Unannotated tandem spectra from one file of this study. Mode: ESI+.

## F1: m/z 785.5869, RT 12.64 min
{86.0963: 34 / 124.9996: 17 / 184.0731: 1000 / 185.0765: 35}

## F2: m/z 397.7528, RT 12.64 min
{86.0963: 191 / 313.2045: 41 / 317.1783: 1000 / 318.1815: 118 / 319.1943: 69 / 331.2155: 53 / 335.1889: 507 / 336.1926: 51 / 337.2046: 130 / 358.2050: 47}

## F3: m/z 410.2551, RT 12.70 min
{86.0965: 177 / 124.9998: 37 / 163.0156: 57 / 181.0260: 19 / 313.2056: 17 / 331.2162: 18 / 341.1790: 1000 / 342.1823: 188 / 343.1945: 45 / 359.1894: 39}

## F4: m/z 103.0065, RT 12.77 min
{75.0999: 218 / 86.0965: 418 / 88.9909: 1000 / 91.9727: 392}

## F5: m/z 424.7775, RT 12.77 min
{86.0965: 127 / 124.9998: 16 / 163.0157: 22 / 341.2359: 17 / 343.1949: 1000 / 344.1982: 171 / 359.2470: 12 / 361.2053: 124 / 362.2089: 25 / 369.2104: 16}

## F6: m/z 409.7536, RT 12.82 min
{86.0964: 96 / 124.9994: 12 / 163.0153: 22 / 184.0731: 12 / 313.2053: 18 / 331.2151: 18 / 341.1788: 1000 / 342.1824: 40 / 359.1893: 40}

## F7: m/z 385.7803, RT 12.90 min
{86.0964: 328 / 293.1779: 186 / 311.1890: 1000 / 329.1995: 279 / 331.2150: 146 / 339.2199: 300 / 361.2506: 332 / 370.2559: 393 / 376.2738: 179 / 376.7759: 147}

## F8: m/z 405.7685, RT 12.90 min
{86.0964: 156 / 319.1939: 373 / 320.1975: 69 / 327.2203: 24 / 337.2046: 1000 / 338.2072: 104 / 345.2309: 22 / 351.2203: 79 / 355.2152: 74 / 360.2197: 53}

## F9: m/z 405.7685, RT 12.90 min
{86.0964: 156 / 319.1939: 373 / 320.1975: 69 / 327.2203: 24 / 337.2046: 1000 / 338.2072: 104 / 345.2309: 22 / 351.2203: 79 / 355.2152: 74 / 360.2197: 53}

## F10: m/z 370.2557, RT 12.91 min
{86.0963: 51 / 198.9675: 62 / 216.9782: 44 / 240.0303: 46 / 258.0410: 77 / 262.2523: 121 / 355.2506: 49 / 361.2505: 859 / 361.7520: 246 / 370.2558: 1000}

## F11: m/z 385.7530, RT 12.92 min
{86.0963: 167 / 293.1773: 189 / 311.1889: 1000 / 329.1995: 295 / 331.2153: 120 / 339.2202: 278 / 361.2505: 225 / 370.2557: 530 / 376.2737: 155 / 376.7758: 186}

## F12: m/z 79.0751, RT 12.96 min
{76.0330: 1000}

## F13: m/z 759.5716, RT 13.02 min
{86.0963: 32 / 124.9996: 17 / 184.0732: 1000 / 185.0765: 66}

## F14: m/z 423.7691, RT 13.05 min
{86.0964: 110 / 163.0153: 24 / 313.2052: 22 / 331.2162: 29 / 343.1945: 169 / 361.2052: 30 / 369.2101: 1000 / 370.2132: 59 / 387.2205: 36 / 419.2559: 67}

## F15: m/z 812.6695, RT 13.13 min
{86.0963: 34 / 124.9997: 21 / 184.0732: 1000 / 185.0766: 91 / 186.0770: 12}

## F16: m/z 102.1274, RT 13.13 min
{102.0913: 77 / 102.1276: 1000}

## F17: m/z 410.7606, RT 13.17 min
{86.0963: 105 / 124.9993: 13 / 163.0154: 21 / 184.0730: 13 / 283.1431: 12 / 331.2152: 19 / 343.1939: 1000 / 344.1974: 118 / 361.2044: 160 / 362.2079: 20}

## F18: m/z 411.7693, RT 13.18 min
{86.0965: 130 / 163.0158: 35 / 319.1947: 109 / 337.2054: 234 / 338.2087: 38 / 339.2212: 31 / 345.2103: 1000 / 346.2139: 214 / 363.2211: 216 / 364.2241: 40}

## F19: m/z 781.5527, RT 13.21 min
{86.0963: 36 / 124.9996: 19 / 184.0730: 1000}

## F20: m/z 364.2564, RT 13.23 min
{184.0737: 43 / 198.9685: 56 / 216.9783: 38 / 240.0317: 33 / 250.2535: 139 / 252.1507: 35 / 258.0415: 90 / 355.2516: 999 / 355.7534: 451 / 364.2569: 1000}

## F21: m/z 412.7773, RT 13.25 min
{86.0965: 155 / 163.0155: 45 / 319.1946: 608 / 320.1982: 119 / 337.2055: 1000 / 338.2086: 189 / 339.2217: 62 / 341.2359: 74 / 351.2202: 59 / 355.2152: 75}

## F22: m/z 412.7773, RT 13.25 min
{86.0965: 155 / 163.0155: 45 / 319.1946: 608 / 320.1982: 119 / 337.2055: 1000 / 338.2086: 189 / 339.2217: 62 / 341.2359: 74 / 351.2202: 59 / 355.2152: 75}

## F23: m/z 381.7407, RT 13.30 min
{175.8625: 15 / 197.9843: 20 / 266.2853: 56 / 267.2876: 56 / 343.1949: 1000 / 344.1986: 245 / 356.7542: 21 / 361.2055: 160 / 362.2078: 22 / 375.2217: 21}

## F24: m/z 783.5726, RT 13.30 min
{86.0965: 34 / 124.9999: 18 / 184.0735: 1000 / 185.0768: 15}

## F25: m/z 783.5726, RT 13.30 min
{86.0965: 34 / 124.9999: 18 / 184.0735: 1000 / 185.0768: 15}

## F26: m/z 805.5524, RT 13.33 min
{86.0963: 43 / 124.9996: 18 / 146.9815: 18 / 184.0731: 1000 / 622.4879: 36 / 623.4971: 12 / 746.4793: 10}

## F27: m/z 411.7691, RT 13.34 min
{86.0964: 118 / 163.0154: 30 / 313.2048: 29 / 319.1946: 43 / 331.2157: 24 / 337.2050: 118 / 338.2081: 30 / 345.2101: 1000 / 346.2136: 77 / 363.2206: 259}

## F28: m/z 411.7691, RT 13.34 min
{86.0964: 118 / 163.0154: 30 / 313.2048: 29 / 319.1946: 43 / 331.2157: 24 / 337.2050: 118 / 338.2081: 30 / 345.2101: 1000 / 346.2136: 77 / 363.2206: 259}

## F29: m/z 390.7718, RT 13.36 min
{84.1097: 47 / 86.0963: 68 / 149.0232: 179 / 303.2162: 88 / 318.6743: 55 / 321.2269: 1000 / 322.2292: 102 / 337.2042: 63 / 339.2370: 255 / 344.2443: 81}

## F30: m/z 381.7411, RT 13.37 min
{197.9840: 19 / 239.2779: 11 / 266.2855: 74 / 266.7770: 11 / 343.1948: 1000 / 344.1983: 188 / 361.2057: 157 / 362.2076: 39 / 366.2565: 11}

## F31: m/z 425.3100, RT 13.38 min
{86.0964: 78 / 198.9678: 48 / 262.2527: 56 / 343.1938: 249 / 344.1974: 98 / 345.2113: 43 / 361.2040: 49 / 416.3054: 385 / 416.8073: 151 / 425.3107: 1000}

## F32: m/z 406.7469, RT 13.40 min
{86.0964: 281 / 124.9997: 53 / 303.2159: 116 / 319.1944: 50 / 321.2267: 520 / 334.1693: 330 / 335.1663: 1000 / 337.2052: 176 / 339.2379: 150 / 347.1876: 61}

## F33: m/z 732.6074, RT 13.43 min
{86.0964: 35 / 124.9998: 18 / 184.0732: 1000 / 185.0766: 12}

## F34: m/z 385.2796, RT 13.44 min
{86.0965: 271 / 264.2689: 91 / 293.1788: 162 / 311.1897: 1000 / 313.2061: 107 / 329.2004: 206 / 331.2155: 120 / 339.2207: 224 / 376.2749: 609 / 385.2802: 313}

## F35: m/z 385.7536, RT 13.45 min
{86.0964: 179 / 293.1787: 129 / 311.1895: 1000 / 313.2052: 112 / 321.2103: 51 / 329.2001: 271 / 331.2154: 116 / 339.2206: 178 / 376.2746: 251 / 376.7758: 124}

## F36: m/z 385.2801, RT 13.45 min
{86.0965: 235 / 293.1790: 207 / 311.1899: 1000 / 313.2058: 100 / 329.2002: 183 / 331.2159: 128 / 339.2210: 178 / 376.2746: 294 / 376.7769: 157 / 385.2804: 151}

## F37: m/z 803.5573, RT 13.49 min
{86.0965: 265 / 146.9818: 321 / 313.2742: 71 / 478.3294: 125 / 502.3294: 110 / 506.3606: 101 / 526.3296: 134 / 599.5034: 129 / 621.4854: 1000 / 745.4779: 230}

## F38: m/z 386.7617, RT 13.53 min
{86.0965: 1000 / 92.9552: 96 / 125.0000: 217 / 163.0159: 400 / 265.3346: 99 / 288.0979: 97 / 295.1931: 111 / 312.9186: 92 / 313.2053: 741 / 331.2159: 652}

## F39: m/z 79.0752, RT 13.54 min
{77.7737: 1000}

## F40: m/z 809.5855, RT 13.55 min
{86.0965: 60 / 124.9999: 18 / 146.9820: 63 / 184.0736: 1000 / 185.0770: 74 / 186.0777: 31 / 626.5212: 56 / 627.5316: 18 / 750.5146: 22 / 809.5849: 14}

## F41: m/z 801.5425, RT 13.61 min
{86.0965: 238 / 184.0735: 286 / 313.2740: 121 / 478.3293: 874 / 526.3293: 1000 / 527.3329: 110 / 545.3028: 108 / 599.5035: 226 / 673.4223: 174 / 761.4422: 136}

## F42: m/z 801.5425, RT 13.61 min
{86.0965: 238 / 184.0735: 286 / 313.2740: 121 / 478.3293: 874 / 526.3293: 1000 / 527.3329: 110 / 545.3028: 108 / 599.5035: 226 / 673.4223: 174 / 761.4422: 136}

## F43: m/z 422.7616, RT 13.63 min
{86.0965: 129 / 124.9999: 17 / 163.0156: 28 / 313.2054: 17 / 341.1786: 32 / 367.1947: 1000 / 368.1982: 210 / 385.2057: 19 / 419.2564: 70 / 420.2588: 19}

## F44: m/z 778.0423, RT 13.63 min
{86.0964: 245 / 478.3286: 887 / 479.3320: 194 / 502.3286: 1000 / 503.3320: 276 / 504.3444: 149 / 575.5029: 349 / 576.5070: 105 / 649.4214: 132 / 649.9230: 109}

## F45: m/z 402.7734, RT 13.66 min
{86.0965: 239 / 233.9648: 296 / 274.9679: 42 / 275.9755: 624 / 327.2170: 1000 / 328.2192: 112 / 331.2151: 41 / 343.1939: 209 / 345.2265: 242 / 363.2381: 58}

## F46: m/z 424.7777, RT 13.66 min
{86.0965: 1000 / 98.9843: 112 / 124.9999: 393 / 163.0157: 354 / 184.0734: 192 / 198.9686: 77 / 211.0644: 80 / 343.1948: 892 / 344.1982: 93 / 361.2055: 206}

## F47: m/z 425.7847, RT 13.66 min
{86.0965: 150 / 341.2378: 45 / 343.1951: 62 / 344.1980: 35 / 345.2105: 1000 / 346.2142: 217 / 363.2211: 216 / 364.2245: 47 / 377.2368: 30 / 386.2372: 31}

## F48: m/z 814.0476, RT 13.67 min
{86.0965: 169 / 184.0734: 1000 / 185.0768: 132 / 478.3293: 483 / 479.3332: 169 / 526.3297: 239 / 527.3333: 93 / 550.3296: 209 / 551.3331: 96 / 623.5039: 58}

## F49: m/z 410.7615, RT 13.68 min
{86.0965: 93 / 124.9997: 12 / 163.0155: 27 / 181.0260: 13 / 331.2153: 23 / 343.1946: 1000 / 344.1979: 70 / 361.2053: 184}

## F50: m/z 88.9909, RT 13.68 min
{89.0598: 1000}

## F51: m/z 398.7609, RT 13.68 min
{86.0964: 127 / 163.0152: 26 / 313.2050: 31 / 319.1939: 427 / 320.1971: 66 / 331.2154: 46 / 337.2046: 1000 / 338.2078: 141 / 351.2200: 42 / 355.2145: 59}

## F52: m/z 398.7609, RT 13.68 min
{86.0964: 127 / 163.0152: 26 / 313.2050: 31 / 319.1939: 427 / 320.1971: 66 / 331.2154: 46 / 337.2046: 1000 / 338.2078: 141 / 351.2200: 42 / 355.2145: 59}

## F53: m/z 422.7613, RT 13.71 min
{86.0965: 83 / 124.9997: 14 / 163.0152: 17 / 313.2044: 11 / 331.2155: 23 / 367.1945: 1000 / 368.1970: 51 / 385.2057: 18 / 419.2560: 69}

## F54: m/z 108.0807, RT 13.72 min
{76.0476: 27 / 108.0809: 1000}

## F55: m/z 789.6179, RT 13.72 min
{86.0965: 76 / 124.9999: 24 / 184.0736: 1000 / 185.0770: 148 / 186.0775: 45 / 478.3299: 68 / 502.3297: 45 / 526.3295: 37 / 607.5046: 18 / 731.4996: 23}

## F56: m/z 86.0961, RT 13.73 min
{86.0600: 41 / 86.0964: 1000}

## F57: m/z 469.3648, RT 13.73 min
{431.1772: 8 / 469.3654: 1000}

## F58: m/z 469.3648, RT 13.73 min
{431.1772: 8 / 469.3654: 1000}

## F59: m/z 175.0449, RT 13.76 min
{101.0085: 121 / 119.0191: 1000 / 120.0198: 42 / 133.0346: 85 / 137.0296: 404 / 142.0348: 47 / 143.0301: 27 / 146.9745: 35 / 151.0450: 28 / 161.0408: 27}

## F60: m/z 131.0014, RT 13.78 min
{98.9755: 1000 / 116.9861: 354}
